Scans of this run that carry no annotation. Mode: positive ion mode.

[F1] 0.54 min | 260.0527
96.0361 = 3730
97.0227 = 2986
108.9514 = 3135
110.9404 = 4775
121.0988 = 2986
126.9711 = 2537
130.9975 = 2837
143.0167 = 3135
145.0148 = 2388
154.9975 = 3433
165.0492 = 4180
165.9806 = 5225
173.0201 = 4775
179.0329 = 4180
181.0671 = 2686
188.9986 = 3582
191.0214 = 10000
196.9231 = 3433
201.0575 = 5073
207.0365 = 3135
218.9928 = 2686
225.0736 = 2537
227.1680 = 3582
229.0137 = 4478
233.0279 = 2986
235.9940 = 3582
249.0303 = 5073
258.2549 = 3879

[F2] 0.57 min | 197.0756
123.0341 = 693
125.9612 = 602
133.0943 = 934
136.0222 = 1265
145.0006 = 663
147.1747 = 964
151.0370 = 1385
154.9344 = 813
159.9840 = 1085
172.9790 = 572
173.0594 = 844
175.0576 = 844
176.0307 = 602
179.0994 = 783
181.0807 = 482
191.0169 = 1295
197.0775 = 10000

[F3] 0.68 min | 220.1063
95.0602 = 1442
113.0575 = 920
131.0000 = 552
132.0886 = 552
158.0567 = 644
176.0068 = 706
176.0782 = 736
176.1180 = 10000
178.9976 = 491
182.9894 = 706
185.0768 = 889
196.9266 = 583
197.0082 = 951
198.9494 = 522
200.9809 = 491
217.0479 = 1013
218.0726 = 675
220.1075 = 2883

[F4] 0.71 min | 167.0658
84.9548 = 1553
105.0332 = 1277
113.0320 = 660
120.0757 = 532
121.0622 = 425
125.9829 = 1340
135.0411 = 596
141.0519 = 447
143.9968 = 851
154.0350 = 404
162.0041 = 1383
164.0469 = 681
167.0655 = 10000

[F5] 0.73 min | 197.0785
84.9367 = 583
125.9612 = 583
127.9975 = 461
128.9402 = 801
139.0727 = 583
146.0886 = 1141
157.9960 = 1019
167.9776 = 461
172.9874 = 486
176.0548 = 801
178.9873 = 583
197.0782 = 10000

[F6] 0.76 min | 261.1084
120.0723 = 714
134.9634 = 1071
139.0724 = 909
172.0564 = 779
182.9645 = 746
195.9664 = 552
207.1017 = 649
208.9633 = 746
219.9450 = 519
238.9771 = 552
242.9943 = 682
243.1101 = 519
244.9059 = 1201
256.9550 = 779
261.1087 = 10000

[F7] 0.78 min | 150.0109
89.0612 = 3911
105.0303 = 5650
105.9584 = 3042
119.0325 = 4057
127.0014 = 2463
130.9630 = 3042
150.0078 = 10000

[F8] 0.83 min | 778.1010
157.0553 = 567
157.0807 = 10000
158.0860 = 1105
240.0811 = 595
334.8760 = 453
338.1079 = 652
410.2657 = 623
463.0061 = 510
485.8522 = 453
496.0199 = 510
524.8301 = 652
547.8771 = 1048
553.8367 = 538
553.9175 = 510
571.0482 = 567
595.9876 = 482
612.3972 = 567
634.8033 = 482
644.0020 = 1274
644.3987 = 595
647.9048 = 510
650.9154 = 453
652.4489 = 482
715.9214 = 453
734.9496 = 538
775.9490 = 708

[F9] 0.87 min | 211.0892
105.0299 = 1946
113.9606 = 676
125.0849 = 676
127.0766 = 514
130.0082 = 757
149.0565 = 10000
150.0588 = 486
152.0403 = 622
167.0241 = 622
186.9637 = 460
192.1584 = 676
197.0141 = 486
211.0925 = 4919

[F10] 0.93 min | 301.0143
83.0812 = 428
105.0390 = 466
119.0388 = 428
181.0492 = 428
185.0814 = 1956
185.1107 = 410
186.0892 = 2235
187.0290 = 503
190.9623 = 372
194.9565 = 335
195.0834 = 707
203.0769 = 484
204.0329 = 726
205.0686 = 633
207.0963 = 689
219.0245 = 615
221.0589 = 10000
222.0601 = 2104
223.0564 = 2737
229.0408 = 372
234.1765 = 484
239.1206 = 466
240.0862 = 447
244.9767 = 503
255.0799 = 391
265.1001 = 559
279.0512 = 391
301.0098 = 912

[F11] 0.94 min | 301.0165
83.0465 = 545
127.0706 = 517
132.1058 = 391
142.9347 = 307
157.0829 = 447
159.0779 = 670
173.0902 = 335
175.0438 = 307
182.9735 = 293
185.0795 = 1257
186.0867 = 1871
187.0327 = 363
202.1054 = 279
203.0712 = 335
215.0230 = 461
221.0170 = 279
221.0595 = 10000
222.0567 = 1159
223.0531 = 1131
232.9867 = 279
242.0914 = 405
257.0522 = 391
258.9979 = 251
265.0196 = 223
282.1399 = 447
299.0905 = 265
301.0184 = 1913

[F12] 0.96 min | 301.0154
107.0529 = 248
123.0434 = 214
154.0568 = 339
157.0816 = 970
163.0733 = 406
165.1669 = 248
185.0853 = 779
186.0880 = 2957
187.0911 = 463
190.0699 = 372
207.0477 = 248
209.0622 = 372
209.1378 = 440
210.2060 = 339
220.9243 = 350
221.0589 = 10000
222.0596 = 2302
223.0545 = 2494
240.0740 = 260
244.0684 = 271
253.0629 = 237
257.0447 = 440
274.0195 = 260
279.0529 = 327
284.0618 = 237
286.1524 = 271
299.1436 = 440
301.0162 = 2382

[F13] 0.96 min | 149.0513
105.0283 = 10000
132.0016 = 4444
139.0291 = 7112

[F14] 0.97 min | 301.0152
131.9499 = 306
157.0821 = 1192
158.0878 = 306
159.0808 = 216
169.0126 = 216
169.0631 = 272
184.8824 = 284
185.0789 = 454
185.1102 = 306
186.0904 = 2759
195.0135 = 272
204.0310 = 568
205.0339 = 386
209.0941 = 318
214.9597 = 250
219.0421 = 250
221.0582 = 10000
222.0643 = 1998
223.0139 = 318
223.0514 = 1418
228.9527 = 227
228.9991 = 261
261.0341 = 284
272.0399 = 227
282.9708 = 272
284.1487 = 227
295.9870 = 238
301.0193 = 1113

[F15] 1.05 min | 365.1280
130.9818 = 1349
157.0810 = 1349
191.0521 = 1288
205.1179 = 1534
218.8682 = 982
221.9007 = 1411
231.0676 = 1534
233.0732 = 10000
239.9651 = 2514
267.0640 = 1534
278.1023 = 1349
286.9646 = 1288
289.0241 = 1288
303.1114 = 1166
303.9948 = 1043
316.1796 = 1104
345.1250 = 1779
360.8182 = 1227
363.2884 = 1104

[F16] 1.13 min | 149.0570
105.0288 = 1116
123.1583 = 509
126.0405 = 1781
130.9634 = 489
131.0461 = 450
149.0585 = 10000

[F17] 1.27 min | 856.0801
129.0479 = 414
182.0995 = 523
231.0546 = 501
233.0764 = 10000
234.0837 = 1830
235.0577 = 7646
379.9436 = 457
381.0219 = 523
457.9765 = 501
496.8989 = 588
505.0073 = 610
540.0084 = 479
588.8708 = 762
611.4006 = 457
617.9378 = 436
623.0440 = 588
639.3744 = 457
644.0049 = 3594
645.0082 = 893
679.8730 = 566
697.5167 = 436
701.5997 = 566
702.6873 = 654
718.3848 = 632
735.3447 = 610
763.7588 = 457
778.7595 = 545
799.0980 = 436

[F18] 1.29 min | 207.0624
107.0826 = 685
133.0593 = 841
182.9761 = 498
189.1278 = 1246
190.9781 = 1152
207.0616 = 10000

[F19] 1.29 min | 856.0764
129.0482 = 751
233.0763 = 3926
234.0753 = 793
235.0572 = 10000
236.0636 = 856
238.0627 = 439
255.1226 = 501
305.0502 = 480
370.9499 = 439
436.5253 = 459
439.9715 = 710
534.8881 = 355
594.5145 = 480
616.5794 = 397
644.0125 = 5405
645.0106 = 835
645.9849 = 355
646.9496 = 355
650.5817 = 459
671.9859 = 480
676.7808 = 355
679.6181 = 417
693.0143 = 355
694.9434 = 376
704.8577 = 731
710.0007 = 480
711.2443 = 501
746.1536 = 459

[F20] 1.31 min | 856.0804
211.0989 = 473
222.9536 = 789
233.0420 = 513
233.0773 = 5820
234.0737 = 395
235.0552 = 10000
236.0603 = 552
237.0814 = 533
423.9627 = 454
435.5349 = 454
597.0616 = 395
608.4338 = 473
620.2414 = 473
622.0298 = 572
635.0258 = 612
637.7898 = 631
644.0103 = 3748
644.0760 = 671
645.0116 = 868
660.8935 = 552
664.5223 = 473
677.8012 = 454
681.4031 = 414
683.3943 = 414
700.8959 = 454
712.5281 = 493
726.9990 = 414
836.0071 = 395

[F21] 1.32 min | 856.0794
129.0468 = 595
226.1163 = 479
233.0791 = 5283
234.0808 = 508
235.0567 = 10000
236.0596 = 1641
311.1136 = 305
430.1130 = 290
465.1050 = 290
502.3562 = 348
508.9628 = 464
525.0239 = 363
525.0754 = 276
535.0241 = 319
588.4821 = 378
589.0029 = 290
592.9607 = 334
617.4218 = 348
631.8170 = 290
644.0104 = 4194
644.9968 = 334
657.4056 = 319
659.1577 = 435
679.9508 = 305
682.4166 = 508
705.9703 = 290
721.8713 = 421
773.9550 = 305

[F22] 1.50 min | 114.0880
90.9386 = 618
95.0807 = 731
100.9436 = 1545
114.0889 = 10000

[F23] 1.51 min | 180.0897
125.0946 = 300
127.0028 = 423
143.1059 = 1729
147.0307 = 423
150.0128 = 335
155.0306 = 388
155.0576 = 776
158.0541 = 600
164.0759 = 564
171.0843 = 10000
180.0879 = 4321

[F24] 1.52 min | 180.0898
85.0619 = 251
93.0284 = 173
97.1105 = 259
105.0715 = 216
107.0824 = 173
109.0195 = 216
118.0427 = 138
125.0913 = 579
128.9506 = 173
131.0347 = 216
139.9603 = 207
140.1034 = 147
141.9515 = 156
143.1017 = 1470
145.0527 = 233
151.0229 = 164
153.0828 = 337
155.0337 = 190
155.9773 = 225
157.0483 = 216
158.9951 = 164
162.0812 = 812
163.0193 = 216
171.0846 = 10000
172.0817 = 216
173.0848 = 467
175.9959 = 242
180.0892 = 6787

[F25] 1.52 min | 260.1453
125.0904 = 742
132.0899 = 616
132.9552 = 560
139.0695 = 364
142.0678 = 392
143.1054 = 3530
150.9669 = 602
151.0654 = 434
153.0754 = 462
158.9722 = 756
162.0680 = 518
169.0283 = 420
170.9729 = 504
171.0834 = 7607
172.0852 = 952
176.9859 = 322
180.0895 = 10000
181.0558 = 322
181.0912 = 434
182.9646 = 448
186.9925 = 322
187.0320 = 420
188.9825 = 336
199.0656 = 938
204.0052 = 350
216.0170 = 350
232.0412 = 364
243.0332 = 532

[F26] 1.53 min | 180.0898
83.0502 = 311
86.9383 = 224
97.0961 = 340
115.9604 = 116
126.0483 = 267
126.0989 = 130
139.9483 = 181
139.9643 = 231
141.0194 = 152
142.9951 = 116
143.1032 = 1069
144.0593 = 159
144.1125 = 202
150.0454 = 130
151.0733 = 166
157.9763 = 238
159.0293 = 210
162.0775 = 636
163.0821 = 224
169.8414 = 181
171.0838 = 10000
172.0904 = 238
173.0511 = 145
174.1995 = 318
180.0902 = 9941

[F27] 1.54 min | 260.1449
97.0967 = 499
125.0940 = 901
132.1010 = 693
143.1035 = 3926
144.0585 = 319
145.0402 = 444
150.9661 = 333
155.0378 = 333
157.0088 = 444
157.9707 = 527
158.9682 = 652
160.9558 = 347
162.0799 = 388
171.0840 = 8154
176.9837 = 388
180.0884 = 10000
180.9954 = 361
182.0828 = 527
189.0984 = 319
191.0261 = 277
199.0643 = 1040
202.9970 = 319
217.0027 = 499
217.0765 = 652
218.9996 = 333
241.0968 = 347
243.0289 = 1567
244.1184 = 943

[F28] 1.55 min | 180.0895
85.0602 = 101
107.0843 = 238
125.0938 = 310
139.9684 = 131
143.0650 = 125
143.1050 = 680
151.0736 = 543
157.9701 = 322
159.0549 = 125
159.2090 = 197
162.0805 = 471
166.0734 = 215
170.0563 = 173
170.9582 = 119
171.0842 = 10000
173.0527 = 250
173.0802 = 149
177.0417 = 113
180.0894 = 6782

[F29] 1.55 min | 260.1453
84.0899 = 459
125.0862 = 397
125.0998 = 459
132.1121 = 310
143.1046 = 3672
144.9968 = 310
162.0782 = 372
171.0852 = 4565
171.8521 = 447
172.0857 = 323
173.0809 = 323
175.9880 = 323
177.9823 = 422
180.0891 = 10000
181.0981 = 434
183.0613 = 360
189.9922 = 323
192.0786 = 323
194.0080 = 323
199.0631 = 1042
203.9765 = 397
217.0726 = 434
218.0816 = 323
226.9887 = 323
236.0191 = 385
243.0281 = 856
244.1161 = 410
251.2063 = 372

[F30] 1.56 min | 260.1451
122.9790 = 399
125.0954 = 1549
126.0973 = 399
130.9295 = 479
132.0985 = 1086
143.1034 = 2588
144.1070 = 415
144.9517 = 575
154.9451 = 447
154.9756 = 399
159.0623 = 415
160.9469 = 447
162.0740 = 447
165.9963 = 335
170.9714 = 671
171.0817 = 3594
172.0865 = 527
176.9795 = 607
179.0586 = 383
180.0903 = 10000
180.8618 = 367
198.1498 = 352
201.9931 = 543
217.0731 = 1166
218.0770 = 447
235.1080 = 415
243.0253 = 559
251.9755 = 511

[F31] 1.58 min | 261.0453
124.0827 = 679
125.0942 = 1909
126.0939 = 679
127.0046 = 777
130.9973 = 841
143.1055 = 2686
147.9779 = 679
156.0152 = 906
162.0785 = 679
171.0813 = 7053
180.0912 = 10000
181.0560 = 1036
182.0880 = 873
199.0597 = 1391
200.9735 = 679
201.0405 = 615
201.9928 = 647
204.0238 = 1067
210.0103 = 1067
213.0244 = 647
215.0009 = 809
217.0775 = 1197
218.0713 = 841
225.0214 = 777
225.1435 = 679
236.9228 = 777
243.0290 = 1326
246.9084 = 873

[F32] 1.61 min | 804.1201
143.1045 = 317
154.0816 = 262
181.0847 = 273
183.0980 = 10000
184.1023 = 2098
185.1004 = 229
317.0463 = 262
337.1025 = 328
340.9239 = 273
343.1177 = 197
376.7962 = 251
405.0521 = 197
413.9755 = 219
425.9076 = 219
438.9738 = 197
450.0448 = 208
463.4866 = 197
488.7835 = 197
490.0032 = 186
494.4737 = 219
505.9311 = 251
533.9075 = 262
562.4652 = 208
589.4379 = 197
592.4615 = 251
622.0205 = 219
644.0084 = 1104
645.0151 = 393

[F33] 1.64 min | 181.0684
97.9641 = 4099
108.9844 = 4426
116.9837 = 2952
130.9459 = 4099
131.9714 = 2952
132.9453 = 2788
134.9347 = 2622
153.0065 = 3936
157.9740 = 4263
159.9684 = 10000
165.0879 = 3936
171.0831 = 3936
177.9743 = 2952
181.0703 = 8525

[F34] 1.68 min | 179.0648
104.0335 = 909
131.9998 = 1525
132.0640 = 939
141.0109 = 1085
153.0067 = 704
154.9406 = 499
157.9491 = 674
157.9720 = 1027
169.9498 = 704
179.0678 = 10000

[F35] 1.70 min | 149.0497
105.0305 = 10000
117.0350 = 5473
125.0375 = 5098
130.9674 = 4152
130.9999 = 3964
138.0593 = 6795

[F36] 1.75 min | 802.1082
181.0810 = 10000
182.0869 = 1613
183.0990 = 3208
184.0996 = 289
366.0839 = 356
419.1573 = 407
426.5030 = 407
434.7534 = 356
462.8956 = 306
488.9188 = 492
492.5123 = 391
525.2037 = 407
525.8968 = 323
556.8843 = 374
566.0497 = 323
580.9514 = 323
585.9432 = 323
586.8448 = 323
612.8777 = 289
621.1179 = 509
634.9833 = 289
644.0097 = 1324
651.9330 = 306
658.4790 = 340
674.9372 = 340
706.9700 = 340
737.7556 = 340
792.8881 = 306

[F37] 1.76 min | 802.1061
141.0849 = 280
165.0886 = 246
180.0658 = 291
181.0813 = 10000
182.0883 = 1288
183.0959 = 1053
184.0999 = 258
233.0877 = 571
283.0250 = 313
323.0182 = 224
363.9853 = 224
389.9736 = 224
423.0466 = 224
449.0245 = 213
506.1837 = 269
529.4203 = 258
535.9082 = 202
535.9966 = 246
588.4174 = 213
596.9561 = 269
597.5064 = 246
633.5112 = 258
634.4476 = 302
635.0527 = 325
641.9491 = 202
644.0105 = 672
644.1002 = 370
646.8040 = 280

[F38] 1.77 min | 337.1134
97.0216 = 397
105.0285 = 483
131.0030 = 345
170.9747 = 379
179.0642 = 276
180.8844 = 397
181.0821 = 10000
182.0875 = 672
183.0854 = 465
197.0471 = 328
235.0837 = 345
236.9415 = 448
239.9632 = 310
241.0556 = 328
241.1370 = 276
245.0731 = 431
246.0748 = 345
253.9711 = 362
261.1044 = 500
262.9437 = 293
265.0608 = 293
267.1575 = 448
289.1154 = 328
296.8725 = 276
311.0016 = 517
314.9549 = 379
321.3955 = 379
331.2159 = 431

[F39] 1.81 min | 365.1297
149.0135 = 3038
158.9024 = 2785
163.0723 = 3291
181.0798 = 10000
209.0797 = 5570
232.1171 = 2659
273.1065 = 2278
284.9327 = 2278
297.1017 = 2278
301.0673 = 2026
303.1503 = 2531
306.9966 = 4177
336.9212 = 2659
339.1484 = 3545
343.8538 = 2278
363.0721 = 2531

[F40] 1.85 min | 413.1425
187.0005 = 735
189.0154 = 627
192.1032 = 735
211.0264 = 436
225.1064 = 2426
228.9803 = 627
237.0151 = 599
239.0058 = 681
249.8964 = 518
250.0889 = 572
251.0106 = 654
252.0890 = 817
253.1044 = 518
262.0382 = 463
262.0976 = 627
269.1031 = 709
275.0870 = 599
299.0871 = 599
343.0295 = 763
349.1160 = 572
369.0604 = 518
401.1218 = 490
410.9393 = 463
413.1424 = 10000

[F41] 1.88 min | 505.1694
161.1030 = 366
175.0329 = 495
185.0385 = 387
216.9740 = 473
241.0866 = 387
289.0410 = 344
293.0054 = 473
293.9093 = 409
321.3734 = 796
334.0311 = 516
335.0929 = 387
337.1030 = 1161
338.9748 = 366
347.9739 = 387
350.9259 = 495
374.1027 = 839
393.8804 = 366
399.0911 = 366
405.0830 = 473
407.8502 = 581
417.0689 = 409
417.1466 = 645
433.1232 = 366
441.2948 = 710
499.1404 = 430
502.1137 = 409
503.1304 = 387
505.1683 = 10000

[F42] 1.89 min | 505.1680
123.0385 = 382
152.0526 = 594
171.0110 = 764
185.0496 = 424
187.0266 = 446
211.0976 = 446
232.0968 = 446
235.0953 = 488
247.0395 = 531
261.1196 = 382
297.1254 = 488
305.0683 = 573
325.9220 = 467
329.0674 = 382
337.0901 = 1168
372.0789 = 403
384.9402 = 403
387.2451 = 552
401.0076 = 594
412.9239 = 573
421.0833 = 467
441.8955 = 361
443.0509 = 679
447.8217 = 616
491.0111 = 340
494.8954 = 467
503.3441 = 658
505.1687 = 10000

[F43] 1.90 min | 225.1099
123.0787 = 590
126.9684 = 679
133.1012 = 620
137.9450 = 1151
141.9566 = 472
143.9563 = 708
149.0547 = 737
149.1118 = 944
153.9518 = 501
161.0106 = 590
172.9907 = 708
176.9538 = 620
183.9769 = 767
202.9991 = 472
203.0553 = 1564
207.0726 = 649
215.0552 = 708
218.9569 = 974
225.1094 = 10000

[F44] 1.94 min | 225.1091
94.9432 = 540
105.0294 = 1250
139.1142 = 682
149.1056 = 540
151.0395 = 739
161.9432 = 795
165.0263 = 568
182.9473 = 540
184.9755 = 1136
197.0763 = 1392
202.0094 = 795
207.0593 = 625
208.1333 = 454
215.9245 = 540
219.0337 = 739
225.1069 = 10000

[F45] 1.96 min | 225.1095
137.0961 = 1019
149.0492 = 439
151.0124 = 316
182.8998 = 316
198.9091 = 580
202.9754 = 439
207.1132 = 545
208.0989 = 387
209.0513 = 387
209.1537 = 369
225.1101 = 10000

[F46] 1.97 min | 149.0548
105.0297 = 10000
130.0019 = 5852
131.9987 = 4633
139.0515 = 8780
147.0276 = 5852

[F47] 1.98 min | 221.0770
117.0455 = 594
121.0982 = 723
144.8895 = 414
145.0159 = 517
147.0261 = 775
147.0404 = 750
171.9731 = 827
181.0846 = 878
190.9579 = 646
191.0807 = 620
201.0596 = 1033
205.1595 = 646
221.0770 = 10000

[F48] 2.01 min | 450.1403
95.0811 = 695
123.0416 = 645
151.0353 = 1241
153.0299 = 521
167.0347 = 819
183.0940 = 546
205.0917 = 894
216.0703 = 595
217.1070 = 620
233.0777 = 571
235.1052 = 769
249.1448 = 571
267.1156 = 769
267.1591 = 620
268.1181 = 745
285.0630 = 546
300.9341 = 670
303.0853 = 10000
304.0910 = 3450
333.0649 = 546
341.0160 = 620
346.0506 = 695
363.0915 = 571
391.0946 = 943
400.9122 = 546
403.0500 = 496
430.8396 = 496
431.2290 = 571

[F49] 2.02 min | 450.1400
84.0386 = 540
133.1014 = 709
147.0459 = 540
151.0406 = 980
165.0510 = 743
193.0461 = 574
199.0237 = 1115
207.0608 = 743
211.0303 = 878
215.0695 = 642
217.1171 = 912
225.1069 = 1250
235.1715 = 709
249.1367 = 574
251.1253 = 743
255.9574 = 743
269.1353 = 642
289.0526 = 574
291.0295 = 1149
303.0869 = 10000
304.0926 = 4729
315.0628 = 1317
336.1394 = 676
341.0974 = 676
345.1272 = 676
355.9754 = 1520
414.9542 = 642
434.2352 = 777

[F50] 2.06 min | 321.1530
99.0459 = 629
115.0735 = 462
139.0332 = 647
164.0708 = 462
166.0560 = 481
189.0393 = 481
191.0662 = 370
191.9174 = 555
207.0522 = 425
213.1156 = 444
214.1171 = 388
218.9354 = 370
233.0371 = 499
247.0372 = 591
263.0953 = 444
264.0334 = 462
277.0910 = 370
278.0974 = 444
281.0598 = 370
281.1718 = 388
300.0558 = 499
301.1559 = 388
303.1436 = 3955
304.1374 = 629
305.0771 = 351
319.1069 = 333
319.2267 = 610
321.1517 = 10000

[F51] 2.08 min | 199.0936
111.0702 = 405
135.9429 = 344
151.0727 = 364
153.0545 = 587
156.9623 = 344
158.0007 = 445
158.9521 = 364
176.9651 = 385
180.0861 = 526
180.1734 = 547
181.0408 = 324
181.0852 = 4595
182.9547 = 385
183.0927 = 1215
199.0930 = 10000

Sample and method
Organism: Homo sapiens
Instrument: maXis
Clinical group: healthy
Material: skin
Dataset: DrugMetabolism
Repository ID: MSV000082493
